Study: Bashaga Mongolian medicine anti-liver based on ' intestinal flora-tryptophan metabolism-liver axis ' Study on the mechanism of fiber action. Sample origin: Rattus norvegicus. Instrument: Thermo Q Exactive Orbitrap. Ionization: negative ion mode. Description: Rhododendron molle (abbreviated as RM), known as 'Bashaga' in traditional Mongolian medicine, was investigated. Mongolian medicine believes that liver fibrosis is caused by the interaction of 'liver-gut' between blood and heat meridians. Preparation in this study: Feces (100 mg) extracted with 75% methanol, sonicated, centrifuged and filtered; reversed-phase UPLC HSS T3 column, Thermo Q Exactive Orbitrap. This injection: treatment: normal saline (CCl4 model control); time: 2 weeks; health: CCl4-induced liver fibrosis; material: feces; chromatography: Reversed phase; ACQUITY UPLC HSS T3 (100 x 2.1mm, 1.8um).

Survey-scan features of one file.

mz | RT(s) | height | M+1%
395.1727 | 480 | 1.4e5 | -
329.2155 | 480 | 1.4e5 | -
297.2294 | 480 | 1.4e5 | -
438.1714 | 480 | 1.3e5 | -
445.1742 | 480 | 1.2e5 | -
473.3268 | 480 | 1.2e5 | -
387.1393 | 480 | 1.2e5 | -
479.1546 | 480 | 1.2e5 | -
513.2526 | 480 | 9.5e4 | -
420.1131 | 480 | 9.4e4 | -
297.2209 | 480 | 8.2e4 | -
504.3096 | 480 | 8.0e4 | -
177.8439 | 480 | 7.7e4 | -
533.1431 | 480 | 6.7e4 | -
565.0802 | 480 | 6.6e4 | -
401.1637 | 480 | 5.9e4 | -
514.0829 | 480 | 2.9e4 | -
433.2956 | 483 | 7.3e4 | -
498.2897 | 483 | 7.1e4 | -
481.2597 | 483 | 5.9e4 | -
501.3220 | 483 | 5.5e4 | -
511.3086 | 483 | 5.2e4 | -
549.3795 | 483 | 3.2e4 | -
601.4109 | 485 | 2.9e5 | -
568.3567 | 485 | 1.1e5 | -
159.8858 | 485 | 7.1e4 | -
461.3637 | 485 | 5.9e4 | -
499.3640 | 487 | 1.2e5 | -
451.3431 | 487 | 1.2e5 | -
277.1445 | 487 | 1.2e5 | -
334.8635 | 487 | 6.3e4 | -
453.3218 | 487 | 6.1e4 | -
499.2681 | 487 | 5.9e4 | -
375.2210 | 487 | 4.2e4 | -
116.9229 | 487 | 3.1e4 | -
495.2789 | 487 | 3.0e4 | -
353.9447 | 487 | 2.9e4 | -
344.8647 | 487 | 2.8e4 | -
265.8511 | 487 | 2.5e4 | -
568.2180 | 489 | 4.1e5 | -
207.8361 | 489 | 3.8e5 | -
606.1917 | 489 | 2.8e5 | -
595.2370 | 489 | 2.8e5 | -
554.3460 | 489 | 2.3e5 | -
570.2144 | 489 | 2.2e5 | -
592.3622 | 489 | 2.1e5 | -
180.8988 | 489 | 1.9e5 | -
470.3122 | 489 | 1.6e5 | 36
297.7331 | 489 | 1.2e5 | -
244.8966 | 489 | 1.1e5 | -
161.8488 | 489 | 1.0e5 | -
523.3637 | 489 | 9.1e4 | -
337.2386 | 489 | 8.6e4 | -
295.7362 | 489 | 8.4e4 | -
125.8978 | 489 | 5.9e4 | -
537.2888 | 489 | 5.8e4 | -
299.7302 | 489 | 5.7e4 | -
478.3618 | 489 | 5.5e4 | -
105.9591 | 489 | 5.3e4 | -
482.7892 | 489 | 4.6e4 | -
345.2439 | 489 | 4.6e4 | -
116.9314 | 489 | 4.4e4 | -
161.8835 | 489 | 4.2e4 | -
145.9406 | 489 | 4.0e4 | -
206.8240 | 489 | 4.0e4 | -
203.8443 | 489 | 3.9e4 | -
424.7832 | 489 | 3.5e4 | -
214.8908 | 489 | 3.1e4 | -
218.9228 | 489 | 2.8e4 | -
241.9100 | 489 | 2.5e4 | -
205.8390 | 491 | 3.8e5 | -
521.2942 | 491 | 3.2e5 | 42
217.8651 | 491 | 2.1e5 | -
159.8591 | 491 | 8.0e4 | -
228.9043 | 491 | 6.3e4 | -
381.9600 | 491 | 4.5e4 | -
494.7894 | 491 | 4.5e4 | -
404.8460 | 491 | 4.3e4 | -
342.8443 | 491 | 4.2e4 | -
142.9279 | 491 | 3.9e4 | -
370.8390 | 491 | 3.8e4 | -
619.4212 | 491 | 3.3e4 | -
211.9139 | 491 | 3.1e4 | -
363.8759 | 491 | 2.8e4 | -
138.8590 | 491 | 2.6e4 | -
363.2212 | 493 | 2.7e5 | -
221.0853 | 493 | 2.5e5 | -
595.2890 | 493 | 1.9e5 | 29
401.2696 | 493 | 1.6e5 | -
299.2590 | 493 | 1.6e5 | -
552.3670 | 493 | 1.1e5 | -
610.3381 | 493 | 9.4e4 | -
599.3203 | 493 | 8.4e4 | -
120.8976 | 493 | 6.7e4 | -
244.8843 | 493 | 5.7e4 | -
383.9568 | 493 | 3.4e4 | -
445.2951 | 493 | 3.2e4 | -
508.3725 | 493 | 3.1e4 | -
541.3186 | 493 | 2.7e4 | -
484.7893 | 493 | 2.2e4 | -
564.3328 | 496 | 4.7e5 | 45
243.1963 | 496 | 2.6e5 | -
361.2750 | 496 | 2.3e5 | -
625.4685 | 496 | 1.4e5 | 40
269.9064 | 496 | 6.5e4 | -
674.3361 | 496 | 5.6e4 | -
229.8740 | 496 | 4.2e4 | -
129.8661 | 496 | 4.2e4 | -
267.8480 | 496 | 2.9e4 | -
292.8691 | 496 | 2.3e4 | -
189.8647 | 496 | 2.1e4 | -
215.8680 | 498 | 3.3e5 | -
622.4402 | 498 | 7.0e4 | -
182.8959 | 498 | 6.6e4 | -
457.2966 | 498 | 6.4e4 | -
227.8941 | 498 | 5.9e4 | -
261.8748 | 498 | 4.6e4 | -
187.8727 | 498 | 4.5e4 | -
214.8917 | 498 | 4.0e4 | -
498.7845 | 498 | 3.6e4 | -
326.8465 | 498 | 3.4e4 | -
198.9036 | 498 | 3.2e4 | -
185.9254 | 498 | 3.1e4 | -
236.8525 | 498 | 2.8e4 | -
284.8396 | 498 | 2.7e4 | -
244.9031 | 498 | 2.2e4 | -
172.8626 | 498 | 2.0e4 | -
125.8720 | 500 | 3.3e5 | -
127.8690 | 500 | 2.0e5 | -
242.8873 | 500 | 1.7e5 | -
507.3165 | 500 | 1.6e5 | 30
157.8619 | 500 | 1.5e5 | -
259.8775 | 500 | 1.2e5 | -
163.8459 | 500 | 1.2e5 | -
441.1579 | 500 | 9.6e4 | -
466.0984 | 500 | 8.2e4 | -
405.3009 | 500 | 7.6e4 | -
362.7836 | 500 | 6.4e4 | -
505.3019 | 500 | 6.1e4 | -
525.3213 | 500 | 5.8e4 | -
197.9016 | 500 | 4.9e4 | -
286.8965 | 500 | 2.8e4 | -
299.8246 | 500 | 2.7e4 | -
189.8697 | 500 | 2.6e4 | -
335.8623 | 500 | 2.6e4 | -
450.2684 | 502 | 2.3e5 | -
295.2278 | 502 | 2.0e5 | -
234.8555 | 502 | 1.4e5 | -
533.2579 | 502 | 1.2e5 | -
163.8964 | 502 | 8.3e4 | -
246.8639 | 502 | 7.6e4 | -
714.4706 | 502 | 6.4e4 | -
204.8632 | 502 | 4.2e4 | -
171.8652 | 502 | 3.7e4 | -
165.8935 | 502 | 3.2e4 | -
298.1564 | 502 | 2.9e4 | -
135.9008 | 502 | 2.5e4 | -
502.1351 | 504 | 2.6e5 | -
450.2990 | 504 | 2.2e5 | 33
621.4369 | 504 | 1.9e5 | -
504.1316 | 504 | 1.6e5 | -
471.3479 | 504 | 1.5e5 | -
470.3125 | 504 | 9.8e4 | -
494.1872 | 504 | 9.2e4 | -
493.2636 | 504 | 6.6e4 | -
197.9056 | 504 | 6.5e4 | -
305.1759 | 504 | 6.2e4 | -
461.3640 | 504 | 6.1e4 | -
441.2680 | 504 | 5.8e4 | -
371.2264 | 504 | 5.4e4 | -
455.3169 | 504 | 5.3e4 | -
245.9042 | 504 | 4.6e4 | -
487.3431 | 504 | 4.6e4 | -
493.3534 | 504 | 3.5e4 | -
205.9227 | 504 | 3.3e4 | -
261.8510 | 504 | 3.3e4 | -
170.8865 | 504 | 2.5e4 | -
265.1810 | 507 | 1.9e5 | -
480.3095 | 507 | 1.8e5 | -
554.3178 | 507 | 1.8e5 | -
433.2958 | 507 | 9.6e4 | -
527.3026 | 507 | 8.8e4 | -
343.2306 | 507 | 6.1e4 | -
491.3220 | 507 | 5.6e4 | -
219.8622 | 507 | 3.9e4 | -
309.8566 | 507 | 3.6e4 | -
187.8499 | 507 | 3.2e4 | -
299.9189 | 507 | 3.0e4 | -
224.9206 | 507 | 2.8e4 | -
431.3166 | 509 | 3.0e5 | 24
232.8583 | 509 | 1.8e5 | -
225.8969 | 509 | 1.7e5 | -
279.2329 | 509 | 1.5e5 | -
252.9161 | 509 | 9.7e4 | -
505.3536 | 509 | 6.1e4 | -
187.9280 | 509 | 4.6e4 | -
464.3829 | 509 | 4.5e4 | -
540.8210 | 509 | 4.1e4 | -
235.8434 | 509 | 3.9e4 | -
191.9278 | 509 | 3.5e4 | -
144.8719 | 509 | 3.4e4 | -
619.4209 | 509 | 3.4e4 | -
157.9303 | 509 | 2.9e4 | -
257.2122 | 511 | 2.1e5 | -
580.3341 | 511 | 1.3e5 | -
371.2436 | 511 | 1.1e5 | -
469.2572 | 511 | 9.7e4 | -
343.2488 | 511 | 8.8e4 | -
472.8335 | 511 | 8.0e4 | -
553.3154 | 511 | 7.4e4 | -
209.9184 | 511 | 7.3e4 | -
465.3042 | 511 | 6.9e4 | -
206.8602 | 511 | 3.9e4 | -
160.9345 | 511 | 2.7e4 | -
653.4625 | 511 | 2.6e4 | -
525.3794 | 511 | 2.5e4 | -
446.0885 | 513 | 4.5e5 | -
463.0787 | 513 | 3.9e5 | 23
342.2648 | 513 | 2.5e5 | 26
347.1715 | 513 | 2.3e5 | -
477.3586 | 513 | 2.2e5 | 25
647.3619 | 513 | 2.1e5 | 41
455.0466 | 513 | 2.1e5 | -
401.0908 | 513 | 2.0e5 | -
456.0693 | 513 | 1.3e5 | -
458.0665 | 513 | 1.3e5 | -
395.1528 | 513 | 7.8e4 | -
414.1266 | 513 | 5.8e4 | -
499.3095 | 513 | 5.6e4 | -
340.8545 | 513 | 4.4e4 | -
343.8934 | 513 | 4.0e4 | -
323.2592 | 513 | 3.2e4 | -
463.3796 | 515 | 1.1e5 | -
424.1552 | 515 | 7.3e4 | -
347.2589 | 515 | 7.0e4 | -
260.9161 | 515 | 2.9e4 | -
218.8528 | 515 | 2.5e4 | -
521.2206 | 517 | 4.0e5 | -
382.1818 | 517 | 2.9e5 | -
538.1291 | 517 | 2.5e5 | -
497.2897 | 517 | 1.4e5 | -
353.2155 | 517 | 1.1e5 | -
475.3060 | 517 | 3.4e4 | -
185.9103 | 517 | 3.2e4 | -
439.2466 | 520 | 4.5e5 | -
601.4112 | 520 | 1.6e5 | -
568.3619 | 520 | 1.0e5 | -
459.3120 | 520 | 1.0e5 | -
463.3430 | 520 | 4.5e4 | -
551.3435 | 520 | 4.1e4 | -
523.3089 | 520 | 4.0e4 | -
487.3423 | 520 | 2.2e4 | -
295.2279 | 522 | 3.2e5 | 19
337.1997 | 522 | 3.1e5 | -
459.3481 | 522 | 1.6e5 | -
173.9253 | 522 | 1.5e5 | -
192.9281 | 522 | 1.0e5 | -
119.9063 | 522 | 5.6e4 | -
417.9163 | 522 | 4.6e4 | -
489.8237 | 522 | 4.3e4 | -
102.9322 | 522 | 4.0e4 | -
738.5072 | 522 | 3.4e4 | -
215.9933 | 522 | 2.8e4 | -
250.1447 | 524 | 3.2e5 | -
479.3378 | 524 | 1.7e5 | -
389.9215 | 524 | 6.0e4 | -
593.2183 | 524 | 5.4e4 | -
608.4605 | 524 | 3.2e4 | -
508.3727 | 524 | 3.2e4 | -
112.9978 | 524 | 2.5e4 | -
441.3008 | 526 | 4.6e5 | -
461.3275 | 526 | 1.7e5 | -
623.4528 | 526 | 1.4e5 | -
354.1884 | 526 | 1.2e5 | -
579.0936 | 526 | 1.1e5 | -
387.2907 | 526 | 9.5e4 | -
561.2807 | 526 | 7.5e4 | -
516.0994 | 526 | 5.4e4 | -
451.1429 | 528 | 4.7e5 | 24
442.1657 | 528 | 4.4e5 | -
499.1093 | 528 | 4.2e5 | -
428.1869 | 528 | 3.9e5 | 20
428.1170 | 528 | 3.8e5 | -
416.1740 | 528 | 3.6e5 | -
440.1867 | 528 | 3.3e5 | -
491.3377 | 528 | 3.2e5 | 29
389.1552 | 528 | 3.1e5 | -
445.3323 | 528 | 3.0e5 | -
422.1286 | 528 | 2.4e5 | -
580.3339 | 528 | 2.2e5 | -
464.1799 | 528 | 2.2e5 | -
177.8438 | 528 | 2.1e5 | -
179.8409 | 528 | 1.8e5 | -
562.1039 | 528 | 1.7e5 | -
535.1584 | 528 | 1.6e5 | -
391.1524 | 528 | 1.6e5 | -
150.8885 | 528 | 1.5e5 | -
403.1796 | 528 | 1.2e5 | -
622.5088 | 528 | 1.2e5 | -
457.2960 | 528 | 1.2e5 | -
515.1770 | 528 | 1.1e5 | -
451.3273 | 528 | 1.0e5 | -
651.4466 | 528 | 3.8e4 | -
481.3526 | 528 | 3.3e4 | -
190.8581 | 528 | 3.2e4 | -
609.4727 | 528 | 2.6e4 | -
447.1897 | 530 | 5.0e5 | 26
545.1141 | 530 | 4.4e5 | 32
132.8990 | 530 | 2.6e5 | -
483.1657 | 530 | 2.4e5 | -
137.8907 | 530 | 2.0e5 | -
118.9256 | 530 | 1.9e5 | -
443.3167 | 530 | 1.8e5 | -
433.2958 | 530 | 1.4e5 | -
126.8798 | 530 | 1.4e5 | -
461.1718 | 530 | 1.3e5 | -
567.0964 | 530 | 1.2e5 | -
356.0473 | 530 | 1.0e5 | -
170.8700 | 530 | 8.6e4 | -
128.8768 | 530 | 8.4e4 | -
478.1618 | 530 | 8.3e4 | -
148.9691 | 530 | 7.6e4 | -
442.2959 | 530 | 7.5e4 | -
172.8669 | 530 | 5.7e4 | -
143.9379 | 530 | 5.6e4 | -
152.8857 | 530 | 5.2e4 | -
147.9619 | 530 | 3.6e4 | -
180.8392 | 530 | 2.9e4 | -
595.2369 | 532 | 4.9e5 | 37
216.8803 | 532 | 4.3e5 | -
116.9197 | 532 | 4.2e5 | -
631.2136 | 532 | 2.5e5 | 38
218.8761 | 532 | 2.4e5 | -
213.8824 | 532 | 1.8e5 | -
226.9087 | 532 | 1.6e5 | -
182.9185 | 532 | 1.4e5 | -
602.1994 | 532 | 1.3e5 | -
582.2335 | 532 | 1.2e5 | -
118.8984 | 532 | 1.0e5 | -
622.2554 | 532 | 1.0e5 | -
220.8726 | 532 | 8.1e4 | -
365.2697 | 532 | 7.5e4 | -
329.0281 | 532 | 7.1e4 | -
182.8959 | 532 | 5.2e4 | -
123.0076 | 532 | 2.6e4 | -
116.9231 | 535 | 5.3e4 | -
227.9346 | 535 | 4.6e4 | -
145.0497 | 535 | 3.3e4 | -
138.0186 | 535 | 2.8e4 | -
551.3439 | 537 | 2.3e5 | 27
591.3186 | 537 | 1.0e5 | -
507.3690 | 537 | 1.0e5 | -
295.7363 | 537 | 6.1e4 | -
667.4209 | 537 | 5.2e4 | -
236.8169 | 537 | 3.4e4 | -
622.4402 | 537 | 2.6e4 | -
583.4580 | 539 | 2.5e5 | -
441.2317 | 539 | 2.1e5 | 28
307.8560 | 539 | 1.1e5 | -
405.3016 | 539 | 1.0e5 | -
481.2575 | 539 | 7.5e4 | -
245.9041 | 539 | 3.5e4 | -
477.3589 | 539 | 3.4e4 | -
185.9255 | 539 | 2.9e4 | -
389.2700 | 541 | 3.1e5 | -
488.1555 | 541 | 2.2e5 | 19
585.3521 | 541 | 1.9e5 | -
257.2121 | 541 | 1.8e5 | -
409.2962 | 541 | 1.6e5 | -
390.1611 | 541 | 1.2e5 | -
524.1323 | 541 | 1.2e5 | -
636.3497 | 541 | 1.1e5 | -
526.1287 | 541 | 1.1e5 | -
275.9059 | 541 | 7.7e4 | -
392.1581 | 541 | 7.4e4 | -
426.1377 | 541 | 5.5e4 | -
165.8936 | 541 | 4.5e4 | -
191.9313 | 541 | 4.4e4 | -
207.9307 | 541 | 4.3e4 | -
190.0139 | 541 | 4.0e4 | -
420.8413 | 541 | 3.9e4 | -
147.9410 | 541 | 3.7e4 | -
188.8940 | 541 | 3.5e4 | -
273.9406 | 541 | 2.4e4 | -
205.9228 | 541 | 2.4e4 | -
473.3274 | 543 | 3.1e5 | -
217.8651 | 543 | 1.9e5 | -
219.8449 | 543 | 1.6e5 | -
225.8969 | 543 | 1.5e5 | -
221.8420 | 543 | 9.7e4 | -
494.7896 | 543 | 5.0e4 | -
541.3187 | 543 | 4.8e4 | -
227.8941 | 543 | 4.8e4 | -
428.1347 | 543 | 4.8e4 | -
244.8845 | 543 | 4.3e4 | -
269.9064 | 543 | 4.1e4 | -
511.2734 | 543 | 3.6e4 | -
511.3067 | 543 | 3.6e4 | -
334.8636 | 543 | 3.5e4 | -
415.2855 | 543 | 3.1e4 | -
